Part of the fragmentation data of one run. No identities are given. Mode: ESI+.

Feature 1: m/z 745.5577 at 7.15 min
[
(100.037 671)
(125.104 645)
(175.117 684)
(192.006 684)
(217.154 658)
(277.223 750)
(279.151 645)
(321.249 790)
(323.148 895)
(327.238 684)
(341.302 671)
(365.211 921)
(373.159 658)
(401.265 724)
(417.231 671)
(445.250 1000)
(489.708 697)
(490.196 790)
(506.421 763)
(542.427 671)
(575.413 671)
(636.970 658)
(681.476 776)
(686.510 671)
(741.478 684)
(741.494 737)
(742.469 816)
(743.483 710)
]

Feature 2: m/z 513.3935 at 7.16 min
[
(107.086 343)
(119.051 390)
(121.101 407)
(128.072 271)
(133.100 377)
(145.099 403)
(147.116 326)
(147.145 419)
(158.100 322)
(161.132 369)
(163.114 271)
(165.087 246)
(175.113 470)
(189.134 263)
(202.127 398)
(220.135 517)
(248.126 1000)
(317.171 292)
(321.242 318)
(343.184 365)
(344.183 521)
(404.210 275)
(415.284 335)
(455.331 292)
(456.313 771)
(497.354 292)
(510.349 521)
(511.344 458)
]

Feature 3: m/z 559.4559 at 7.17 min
[
(109.101 131)
(142.147 131)
(168.915 154)
(180.094 136)
(211.110 129)
(233.077 144)
(233.118 295)
(235.123 189)
(235.144 134)
(235.239 139)
(246.150 149)
(249.104 151)
(261.146 311)
(268.096 126)
(291.192 242)
(301.211 1000)
(302.209 417)
(303.228 126)
(331.206 134)
(372.198 144)
(478.324 141)
(489.328 217)
(526.726 129)
(555.360 131)
(556.410 159)
(557.357 404)
(557.394 439)
(557.444 184)
]

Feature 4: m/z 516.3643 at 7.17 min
[
(119.084 213)
(147.120 137)
(155.089 177)
(157.101 215)
(175.112 267)
(176.121 139)
(189.161 137)
(202.082 213)
(202.124 487)
(203.102 166)
(219.130 194)
(227.127 137)
(248.126 1000)
(249.127 258)
(257.246 435)
(266.136 251)
(275.255 166)
(289.160 154)
(344.185 326)
(345.197 139)
(399.669 139)
(404.202 258)
(415.291 175)
(456.305 199)
(457.323 255)
(473.163 149)
(495.339 213)
(513.352 544)
]

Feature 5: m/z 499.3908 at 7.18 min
[
(83.061 171)
(107.089 185)
(121.105 175)
(138.051 161)
(149.096 161)
(149.134 164)
(155.134 168)
(165.140 164)
(172.854 219)
(175.157 171)
(179.958 171)
(198.076 202)
(208.142 182)
(219.119 168)
(235.098 171)
(243.114 188)
(282.032 185)
(302.764 233)
(325.276 178)
(353.335 171)
(359.951 161)
(381.284 233)
(399.335 175)
(441.423 185)
(466.353 260)
(479.251 185)
(496.358 349)
(497.359 1000)
]

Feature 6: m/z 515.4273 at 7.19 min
[
(77.041 152)
(135.121 149)
(144.083 157)
(146.105 149)
(149.127 166)
(174.126 152)
(175.114 194)
(201.164 177)
(202.128 413)
(203.125 157)
(203.180 228)
(217.195 152)
(230.113 149)
(233.090 152)
(237.225 152)
(239.232 306)
(248.127 228)
(257.247 745)
(258.248 202)
(341.905 194)
(347.209 233)
(348.212 200)
(361.248 157)
(367.221 152)
(374.300 149)
(497.356 292)
(513.160 149)
(513.353 1000)
]

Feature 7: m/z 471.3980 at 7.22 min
[
(121.101 293)
(142.092 325)
(147.114 293)
(150.066 274)
(159.112 312)
(161.130 350)
(163.108 357)
(182.206 325)
(189.896 318)
(191.024 293)
(216.019 331)
(265.968 274)
(267.208 293)
(290.166 420)
(301.193 280)
(303.264 299)
(315.163 325)
(327.244 318)
(335.260 287)
(349.265 299)
(371.333 280)
(401.262 293)
(427.029 293)
(433.327 331)
(436.317 287)
(443.109 274)
(451.324 287)
(469.336 1000)
]

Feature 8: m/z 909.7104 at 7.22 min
[
(64.037 393)
(172.193 373)
(179.109 367)
(189.961 367)
(217.193 400)
(338.136 367)
(339.168 360)
(365.268 1000)
(384.328 393)
(397.122 373)
(441.223 747)
(451.303 460)
(457.167 380)
(457.302 373)
(473.358 373)
(479.409 380)
(481.348 540)
(519.307 367)
(521.344 380)
(538.314 367)
(547.355 367)
(563.356 380)
(583.430 367)
(627.375 507)
(841.016 367)
(888.128 407)
(905.605 667)
(907.341 427)
]

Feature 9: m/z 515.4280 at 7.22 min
[
(97.096 117)
(98.068 112)
(116.966 110)
(118.066 129)
(119.083 129)
(121.097 117)
(137.137 127)
(143.085 115)
(150.098 195)
(151.067 107)
(157.085 112)
(164.087 115)
(175.118 117)
(177.089 137)
(183.074 110)
(213.114 127)
(215.140 139)
(220.130 122)
(227.235 161)
(231.131 122)
(277.165 112)
(321.237 120)
(347.225 141)
(371.256 156)
(491.060 154)
(497.352 195)
(512.342 163)
(513.361 1000)
]

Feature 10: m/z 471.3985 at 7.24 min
[
(84.039 623)
(107.083 623)
(109.063 638)
(123.112 623)
(145.119 623)
(149.021 710)
(184.144 652)
(187.151 696)
(188.135 855)
(196.044 594)
(197.146 841)
(203.177 609)
(213.016 696)
(230.152 623)
(246.079 609)
(249.993 710)
(265.984 638)
(277.304 696)
(316.265 1000)
(335.085 638)
(349.217 594)
(362.242 710)
(363.674 855)
(397.038 710)
(407.664 638)
(430.252 696)
(469.196 681)
(469.337 710)
]

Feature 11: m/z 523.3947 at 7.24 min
[
(97.100 90)
(109.101 90)
(123.077 92)
(161.095 153)
(183.128 106)
(183.904 92)
(187.157 96)
(201.077 103)
(203.179 118)
(209.076 404)
(211.093 1000)
(212.095 254)
(215.201 96)
(221.226 92)
(237.845 89)
(249.142 87)
(259.271 89)
(267.118 268)
(309.385 92)
(313.274 689)
(315.280 184)
(336.288 106)
(337.865 90)
(363.257 90)
(363.367 96)
(453.327 99)
(521.346 223)
(521.361 287)
]

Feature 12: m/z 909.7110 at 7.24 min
[
(111.083 400)
(142.934 430)
(217.084 393)
(259.121 378)
(267.120 674)
(268.116 378)
(321.206 370)
(326.176 393)
(353.230 407)
(373.213 407)
(408.279 430)
(422.287 400)
(441.245 511)
(450.310 378)
(459.205 415)
(482.361 593)
(483.380 400)
(493.420 378)
(508.320 393)
(509.339 533)
(523.362 526)
(535.392 370)
(578.415 445)
(585.840 400)
(614.446 430)
(906.564 385)
(907.574 1000)
(907.613 467)
]

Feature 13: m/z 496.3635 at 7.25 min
[
(93.068 447)
(103.053 438)
(108.058 456)
(111.114 518)
(153.132 429)
(157.086 456)
(163.148 447)
(171.099 625)
(177.102 491)
(187.157 438)
(195.104 723)
(195.950 464)
(227.128 456)
(237.223 571)
(241.187 456)
(245.126 429)
(245.197 429)
(256.270 500)
(285.275 438)
(321.253 464)
(371.250 491)
(381.230 438)
(425.350 473)
(428.357 438)
(457.325 563)
(479.359 661)
(493.353 1000)
(494.360 482)
]

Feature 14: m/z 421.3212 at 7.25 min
[
(86.098 678)
(107.136 593)
(118.083 745)
(121.112 831)
(137.144 745)
(156.094 559)
(184.076 593)
(187.146 678)
(191.081 983)
(221.063 729)
(239.190 881)
(241.159 729)
(243.167 712)
(248.176 729)
(251.161 712)
(265.054 644)
(275.172 864)
(288.181 831)
(299.193 729)
(302.219 593)
(307.210 559)
(321.144 1000)
(322.141 847)
(340.289 762)
(363.170 881)
(377.273 576)
(384.335 762)
(392.302 779)
]

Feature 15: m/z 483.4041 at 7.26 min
[
(97.103 79)
(109.062 67)
(109.099 74)
(121.099 87)
(133.103 92)
(136.086 74)
(145.104 85)
(153.053 74)
(168.141 72)
(173.100 75)
(173.142 80)
(180.113 72)
(181.086 83)
(185.103 79)
(189.115 67)
(195.090 67)
(195.120 69)
(205.118 74)
(223.108 90)
(227.127 74)
(254.138 74)
(296.243 75)
(322.216 90)
(345.238 79)
(427.309 100)
(480.329 69)
(480.358 82)
(481.351 1000)
]

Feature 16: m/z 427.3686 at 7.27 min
[
(91.052 588)
(107.083 494)
(108.058 541)
(109.103 529)
(114.877 506)
(123.114 471)
(131.094 576)
(143.085 517)
(144.062 670)
(155.087 483)
(172.992 483)
(177.163 483)
(186.135 682)
(187.113 870)
(195.171 471)
(243.121 612)
(260.724 483)
(262.161 588)
(297.117 517)
(300.103 483)
(360.329 517)
(386.251 729)
(386.287 670)
(391.345 529)
(402.142 565)
(407.375 588)
(410.318 506)
(425.288 1000)
]

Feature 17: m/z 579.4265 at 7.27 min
[
(59.942 172)
(109.063 156)
(109.099 169)
(160.160 150)
(191.117 153)
(193.118 175)
(200.018 150)
(220.204 169)
(223.135 166)
(228.805 156)
(239.119 166)
(245.119 175)
(265.141 178)
(267.119 1000)
(268.120 175)
(323.146 310)
(323.195 169)
(324.150 301)
(325.124 150)
(325.207 147)
(337.269 166)
(362.264 163)
(390.330 147)
(573.425 153)
(576.410 196)
(576.534 206)
(577.373 580)
(577.881 175)
]

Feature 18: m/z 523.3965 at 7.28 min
[
(95.084 64)
(125.094 59)
(128.967 43)
(163.079 41)
(171.100 50)
(209.078 417)
(211.093 409)
(212.098 43)
(245.139 53)
(266.122 49)
(267.122 270)
(268.129 67)
(313.272 309)
(314.277 94)
(335.258 79)
(521.289 64)
(521.343 1000)
]

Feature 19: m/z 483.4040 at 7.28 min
[
(75.921 197)
(93.070 129)
(95.045 112)
(97.103 224)
(123.094 109)
(123.121 139)
(125.099 122)
(166.921 109)
(171.100 416)
(171.115 394)
(195.160 119)
(205.095 131)
(212.090 122)
(213.138 114)
(221.216 117)
(225.771 134)
(227.129 314)
(239.229 117)
(243.040 114)
(301.192 139)
(316.318 109)
(317.259 119)
(325.253 112)
(393.405 122)
(432.519 124)
(480.337 231)
(481.250 134)
(481.355 1000)
]

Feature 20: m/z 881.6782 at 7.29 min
[
(171.065 177)
(189.129 230)
(233.085 174)
(281.051 182)
(381.205 233)
(383.311 378)
(385.239 168)
(391.195 177)
(421.225 216)
(423.310 163)
(479.324 182)
(481.354 168)
(503.334 241)
(521.350 297)
(523.360 1000)
(523.419 202)
(524.351 163)
(525.362 244)
(545.380 213)
(551.368 171)
(568.393 174)
(587.364 235)
(867.553 241)
(877.548 185)
(877.573 247)
(878.570 333)
(879.565 174)
(879.600 345)
]

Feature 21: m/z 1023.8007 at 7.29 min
[
(211.093 46)
(521.344 119)
(523.361 1000)
(524.363 283)
(525.367 50)
]

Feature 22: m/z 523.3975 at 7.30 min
[
(70.909 85)
(111.041 100)
(125.097 80)
(135.084 79)
(142.933 82)
(150.115 111)
(164.115 79)
(167.075 83)
(171.103 92)
(173.136 79)
(184.895 82)
(201.912 90)
(209.078 106)
(211.094 458)
(212.099 90)
(212.793 92)
(239.239 141)
(267.119 280)
(267.162 87)
(313.275 378)
(314.272 136)
(318.067 80)
(337.087 113)
(337.956 87)
(339.287 129)
(386.005 82)
(509.398 82)
(521.346 1000)
]

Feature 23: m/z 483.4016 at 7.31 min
[
(53.073 184)
(82.025 167)
(90.026 190)
(93.070 143)
(96.087 149)
(97.102 140)
(101.054 175)
(101.094 143)
(106.071 161)
(107.084 555)
(109.105 158)
(110.077 173)
(117.091 146)
(121.029 149)
(123.077 143)
(125.095 374)
(136.107 173)
(145.913 158)
(158.153 155)
(171.102 1000)
(179.178 137)
(189.111 213)
(227.130 193)
(232.159 149)
(239.238 409)
(310.313 167)
(400.210 140)
(481.356 526)
]

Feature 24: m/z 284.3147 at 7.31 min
[
(97.934 1000)
(102.088 769)
(111.078 738)
(124.832 584)
(134.103 662)
(147.821 631)
(160.805 646)
(163.807 369)
(179.079 631)
(186.181 616)
(214.216 708)
(233.060 708)
(240.252 584)
]

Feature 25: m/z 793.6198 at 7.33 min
[
(107.103 508)
(147.116 401)
(159.119 447)
(184.072 1000)
(211.090 417)
(241.141 401)
(301.209 644)
(314.041 409)
(345.141 394)
(360.039 379)
(373.241 651)
(417.264 394)
(431.197 432)
(449.257 417)
(473.375 394)
(536.391 417)
(550.382 386)
(613.480 417)
(643.238 401)
(694.128 386)
(703.021 394)
(731.835 409)
(733.477 447)
(747.443 386)
(749.075 401)
(780.341 454)
(790.538 636)
(791.543 917)
]

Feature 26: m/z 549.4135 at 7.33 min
[
(96.087 278)
(98.104 283)
(111.078 230)
(122.110 267)
(167.899 236)
(171.104 299)
(175.932 257)
(205.169 257)
(206.253 251)
(209.077 398)
(211.094 1000)
(211.122 262)
(212.097 251)
(235.971 246)
(253.163 251)
(267.126 377)
(272.024 293)
(283.193 278)
(322.177 246)
(339.300 571)
(361.270 299)
(406.344 293)
(416.229 262)
(434.889 299)
(488.327 236)
(492.387 241)
(523.337 241)
(547.353 477)
]

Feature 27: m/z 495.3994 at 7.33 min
[
(133.101 194)
(149.161 226)
(158.956 182)
(167.003 202)
(171.198 254)
(183.098 266)
(183.147 214)
(195.097 206)
(209.038 179)
(217.142 182)
(219.143 206)
(221.122 214)
(222.144 202)
(227.127 179)
(239.122 298)
(291.172 179)
(303.153 186)
(313.273 274)
(319.232 250)
(327.071 214)
(379.285 182)
(381.281 1000)
(381.324 198)
(382.283 270)
(382.293 389)
(424.285 226)
(439.308 206)
(493.343 234)
]

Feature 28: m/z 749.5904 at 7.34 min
[
(135.091 376)
(184.072 567)
(199.094 397)
(237.123 404)
(262.158 390)
(277.171 603)
(282.136 532)
(289.096 397)
(307.151 369)
(329.234 390)
(373.250 553)
(381.067 397)
(385.236 383)
(417.295 468)
(474.159 390)
(527.343 383)
(545.334 426)
(612.414 383)
(613.335 397)
(706.986 376)
(731.418 383)
(745.443 468)
(745.517 780)
(746.523 397)
(746.538 489)
(747.487 900)
(747.531 1000)
(748.025 482)
]

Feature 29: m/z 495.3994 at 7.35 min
[
(126.102 331)
(127.046 357)
(153.053 403)
(173.092 344)
(193.137 338)
(198.219 390)
(207.251 468)
(217.145 461)
(221.117 357)
(239.129 519)
(243.869 338)
(246.887 357)
(313.272 487)
(330.276 377)
(340.340 338)
(341.868 383)
(343.222 403)
(345.240 396)
(373.266 344)
(379.264 441)
(380.264 513)
(381.272 1000)
(437.305 331)
(439.322 448)
(457.536 338)
(479.343 474)
(492.345 351)
(493.344 623)
]

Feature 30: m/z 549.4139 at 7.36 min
[
(91.056 83)
(132.087 94)
(161.097 98)
(171.106 87)
(197.073 85)
(198.228 92)
(200.251 99)
(209.078 90)
(211.093 277)
(265.109 138)
(267.119 188)
(271.272 119)
(283.116 90)
(293.171 83)
(307.196 89)
(322.184 124)
(339.291 319)
(340.292 89)
(343.252 96)
(343.311 85)
(357.891 121)
(432.358 96)
(471.377 94)
(487.342 90)
(531.409 149)
(546.378 89)
(547.357 1000)
(547.438 112)
]

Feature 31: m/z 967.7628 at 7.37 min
[
(155.816 67)
(176.933 65)
(203.177 69)
(319.114 68)
(320.220 65)
(323.150 99)
(323.182 88)
(383.307 74)
(427.156 69)
(458.319 75)
(491.317 77)
(491.352 72)
(492.326 84)
(495.366 1000)
(496.365 358)
(497.368 92)
(499.373 175)
(500.361 69)
(505.352 74)
(521.417 83)
(523.371 83)
(531.369 82)
(538.320 91)
(547.344 100)
(956.301 82)
(963.661 104)
(964.658 67)
(965.641 192)
]

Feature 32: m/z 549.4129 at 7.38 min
[
(91.052 109)
(131.083 121)
(135.047 126)
(151.982 119)
(153.048 119)
(159.084 109)
(169.125 112)
(173.058 131)
(190.041 107)
(199.124 107)
(203.140 112)
(235.095 193)
(247.137 114)
(251.142 107)
(291.186 138)
(307.119 121)
(315.201 121)
(333.209 112)
(345.192 114)
(369.285 112)
(374.239 112)
(386.861 107)
(427.275 114)
(429.291 124)
(477.333 109)
(495.343 119)
(503.378 150)
(547.359 1000)
]

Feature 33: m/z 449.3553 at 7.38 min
[
(107.081 473)
(109.100 526)
(110.062 463)
(110.873 432)
(119.072 568)
(123.154 442)
(140.002 410)
(145.063 568)
(147.123 484)
(151.062 421)
(151.145 410)
(156.106 463)
(159.122 1000)
(177.139 453)
(189.055 505)
(200.105 473)
(206.164 432)
(229.151 432)
(243.167 473)
(253.714 505)
(268.089 432)
(270.841 516)
(279.251 547)
(327.074 537)
(370.115 537)
(388.318 421)
(411.168 421)
(439.687 558)
]

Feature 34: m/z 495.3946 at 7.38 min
[
(105.071 610)
(123.085 558)
(131.091 649)
(136.121 727)
(164.811 571)
(169.047 571)
(181.080 584)
(186.195 597)
(193.154 649)
(195.113 558)
(208.104 584)
(209.113 623)
(210.187 623)
(244.848 701)
(263.163 675)
(271.165 571)
(277.178 636)
(282.213 610)
(299.253 688)
(300.285 766)
(323.187 636)
(354.173 584)
(399.285 1000)
(429.254 714)
(446.333 896)
(485.948 584)
(487.804 571)
(493.353 857)
]

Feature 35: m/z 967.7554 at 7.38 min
[
(67.015 249)
(126.024 277)
(136.121 244)
(151.108 254)
(217.160 268)
(324.143 272)
(327.164 249)
(348.065 282)
(363.170 333)
(385.224 249)
(408.250 249)
(416.240 249)
(426.346 291)
(429.201 268)
(439.314 258)
(449.331 568)
(495.371 286)
(499.374 432)
(521.382 286)
(526.297 258)
(543.368 399)
(599.398 263)
(615.301 296)
(823.426 249)
(963.615 272)
(964.661 254)
(965.644 1000)
(966.115 296)
]

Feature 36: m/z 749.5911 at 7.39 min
[
(125.094 216)
(141.070 260)
(174.098 247)
(205.873 247)
(267.117 216)
(311.224 277)
(346.820 268)
(348.180 216)
(359.130 255)
(360.397 234)
(390.279 216)
(393.300 234)
(417.300 277)
(419.241 264)
(420.263 260)
(435.230 251)
(446.363 229)
(455.217 234)
(496.167 212)
(504.306 225)
(541.395 299)
(629.459 303)
(693.106 242)
(705.305 212)
(720.453 294)
(746.482 273)
(746.964 485)
(747.510 1000)
]

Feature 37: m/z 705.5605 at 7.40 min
[
(150.129 461)
(153.090 444)
(167.070 453)
(184.068 461)
(249.154 470)
(267.148 453)
(281.105 479)
(339.277 453)
(377.231 453)
(437.234 573)
(449.322 530)
(453.254 444)
(453.326 718)
(461.301 760)
(471.365 496)
(481.313 564)
(486.062 453)
(505.335 590)
(532.344 479)
(549.374 598)
(550.385 444)
(571.367 444)
(646.572 487)
(651.470 487)
(701.635 598)
(702.463 607)
(703.457 709)
(703.509 1000)
]

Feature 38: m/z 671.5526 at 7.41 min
[
(111.078 261)
(135.081 266)
(147.121 440)
(151.147 321)
(154.117 315)
(165.089 321)
(226.115 272)
(233.073 446)
(247.134 304)
(291.227 266)
(317.280 266)
(321.221 272)
(340.204 272)
(361.103 277)
(362.238 272)
(363.704 293)
(371.179 424)
(401.226 1000)
(413.915 353)
(419.240 489)
(561.860 321)
(600.402 402)
(654.418 326)
(657.540 272)
(668.436 391)
(668.490 527)
(669.428 505)
(669.474 533)
]

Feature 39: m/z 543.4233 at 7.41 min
[
(107.048 414)
(123.116 414)
(145.099 434)
(150.969 455)
(161.137 495)
(169.808 475)
(177.089 1000)
(191.141 394)
(193.140 394)
(195.065 404)
(195.110 394)
(211.136 515)
(211.929 434)
(223.188 465)
(235.095 475)
(243.138 394)
(285.150 505)
(295.286 434)
(314.277 424)
(329.232 566)
(335.249 414)
(349.284 414)
(384.339 424)
(386.251 414)
(424.341 515)
(496.362 404)
(526.334 465)
(541.384 940)
]

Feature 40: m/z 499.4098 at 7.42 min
[
(97.064 228)
(109.121 311)
(121.102 243)
(127.969 291)
(150.142 223)
(158.962 223)
(182.099 262)
(193.119 777)
(205.081 238)
(216.794 238)
(217.144 456)
(218.978 243)
(221.118 476)
(238.041 301)
(261.148 340)
(263.122 272)
(303.187 335)
(331.226 461)
(339.294 257)
(347.232 233)
(438.300 238)
(441.351 476)
(461.317 228)
(495.837 233)
(496.345 1000)
(496.835 286)
(497.111 248)
(497.357 515)
]

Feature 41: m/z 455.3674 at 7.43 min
[
(54.990 746)
(95.047 864)
(131.088 831)
(135.116 864)
(137.097 729)
(155.082 932)
(163.148 797)
(167.068 729)
(170.104 813)
(173.029 831)
(187.149 915)
(199.133 661)
(200.142 729)
(208.076 915)
(217.198 915)
(221.084 779)
(227.187 644)
(279.195 627)
(299.163 779)
(312.369 1000)
(356.249 644)
(369.136 779)
(389.263 797)
(396.405 729)
(439.275 678)
(439.358 797)
(440.296 661)
(453.315 712)
]

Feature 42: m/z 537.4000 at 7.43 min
[
(101.098 588)
(133.106 612)
(145.097 494)
(158.967 553)
(179.143 647)
(184.128 565)
(191.109 518)
(195.171 494)
(212.042 506)
(223.093 494)
(225.110 942)
(236.185 530)
(249.111 565)
(263.128 541)
(271.120 553)
(281.172 636)
(283.289 518)
(312.169 506)
(321.230 565)
(392.333 588)
(401.274 917)
(402.268 1000)
(445.284 576)
(485.287 518)
(519.332 530)
(519.405 541)
(535.369 518)
(535.834 541)
]

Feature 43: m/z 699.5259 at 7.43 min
[
(46.926 329)
(129.050 329)
(157.104 295)
(191.103 585)
(211.142 295)
(215.146 295)
(225.121 341)
(226.957 432)
(235.205 358)
(258.152 295)
(367.175 358)
(400.668 301)
(401.229 1000)
(403.256 443)
(419.245 568)
(432.326 335)
(490.598 295)
(499.380 295)
(525.295 301)
(542.434 329)
(613.187 295)
(670.485 341)
(681.453 329)
(695.465 426)
(695.649 341)
(696.441 551)
(696.481 551)
(697.472 693)
]

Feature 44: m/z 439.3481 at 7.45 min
[
(105.070 719)
(109.099 842)
(111.085 824)
(119.086 772)
(124.935 877)
(130.997 684)
(133.099 631)
(137.100 754)
(141.127 614)
(161.135 824)
(163.118 614)
(171.115 842)
(183.112 737)
(186.885 596)
(190.900 772)
(208.895 702)
(224.206 965)
(228.863 859)
(272.244 667)
(276.312 930)
(284.154 754)
(296.312 1000)
(309.200 824)
(353.220 596)
(357.219 719)
(375.166 614)
(416.042 649)
(419.299 596)
]

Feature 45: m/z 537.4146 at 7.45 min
[
(136.077 279)
(149.067 313)
(153.092 296)
(185.120 274)
(218.073 257)
(221.208 235)
(225.102 268)
(226.112 352)
(235.117 290)
(257.242 290)
(267.114 246)
(271.244 257)
(282.293 313)
(299.171 251)
(302.011 307)
(302.921 313)
(313.284 246)
(346.684 274)
(399.277 257)
(401.274 257)
(411.407 257)
(448.362 235)
(490.378 246)
(490.924 246)
(519.382 246)
(533.830 240)
(534.361 547)
(535.374 1000)
]

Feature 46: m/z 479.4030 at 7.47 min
[
(98.974 123)
(117.070 121)
(121.099 129)
(135.119 88)
(149.135 90)
(152.115 111)
(161.100 115)
(163.082 96)
(166.098 106)
(177.102 109)
(189.077 98)
(193.143 98)
(201.125 94)
(203.107 94)
(205.976 83)
(209.139 113)
(223.130 1000)
(224.134 175)
(258.149 90)
(269.009 83)
(277.171 98)
(317.238 90)
(333.228 81)
(362.223 96)
(411.209 83)
(439.315 102)
(440.356 129)
(477.351 219)
]

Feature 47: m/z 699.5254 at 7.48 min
[
(141.054 289)
(143.111 356)
(191.106 273)
(226.955 443)
(239.122 273)
(289.184 294)
(303.239 273)
(353.283 299)
(385.227 376)
(399.207 309)
(401.234 351)
(403.248 397)
(433.364 268)
(435.328 294)
(443.164 304)
(445.246 345)
(467.301 294)
(493.240 273)
(530.265 278)
(531.319 304)
(695.472 691)
(696.476 577)
(696.782 309)
(696.945 273)
(697.113 314)
(697.469 1000)
(697.527 366)
(697.943 309)
]

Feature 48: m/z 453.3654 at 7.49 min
[
(73.007 364)
(103.065 318)
(105.069 747)
(105.086 357)
(119.085 351)
(119.122 357)
(121.033 364)
(128.063 331)
(139.037 338)
(145.100 532)
(153.033 325)
(158.105 565)
(159.116 617)
(160.128 370)
(161.130 351)
(169.104 572)
(171.013 357)
(171.126 377)
(175.155 552)
(177.163 597)
(187.146 1000)
(189.165 318)
(191.136 325)
(199.151 572)
(203.180 733)
(228.179 493)
(241.193 331)
(305.258 318)
]

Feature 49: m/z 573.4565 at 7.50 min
[
(125.099 331)
(129.089 355)
(138.049 319)
(147.119 284)
(165.102 284)
(165.166 296)
(171.117 325)
(175.036 278)
(177.090 278)
(181.014 349)
(229.157 391)
(238.250 319)
(241.119 361)
(249.103 379)
(265.958 331)
(316.141 272)
(319.168 385)
(363.352 296)
(375.151 278)
(381.246 272)
(413.317 266)
(415.308 319)
(530.613 319)
(558.352 290)
(570.392 385)
(571.289 284)
(571.412 1000)
(571.476 355)
]

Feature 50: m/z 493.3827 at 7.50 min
[
(122.064 98)
(135.111 114)
(140.968 100)
(145.102 98)
(145.975 100)
(159.084 96)
(190.875 112)
(215.187 84)
(223.099 92)
(241.196 106)
(261.148 88)
(263.157 90)
(275.274 90)
(301.189 90)
(331.741 84)
(349.228 112)
(361.194 90)
(365.382 90)
(377.276 96)
(381.323 82)
(422.271 94)
(451.309 96)
(453.334 1000)
(454.341 215)
(477.247 84)
(488.397 90)
(491.322 108)
(491.361 112)
]

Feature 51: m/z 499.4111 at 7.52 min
[
(109.063 519)
(124.052 329)
(143.078 386)
(186.198 342)
(190.134 380)
(191.104 949)
(192.999 335)
(193.074 304)
(193.119 1000)
(194.977 354)
(208.113 316)
(233.148 304)
(250.153 316)
(269.988 323)
(275.222 323)
(277.212 297)
(293.170 715)
(293.204 418)
(294.179 563)
(312.236 380)
(324.003 297)
(339.285 373)
(347.209 329)
(362.235 310)
(400.299 342)
(460.438 418)
(496.837 304)
(497.358 791)
]

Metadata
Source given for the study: LapTop
MS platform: maXis
Study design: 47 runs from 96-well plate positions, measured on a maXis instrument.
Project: LapTop v2
Accession: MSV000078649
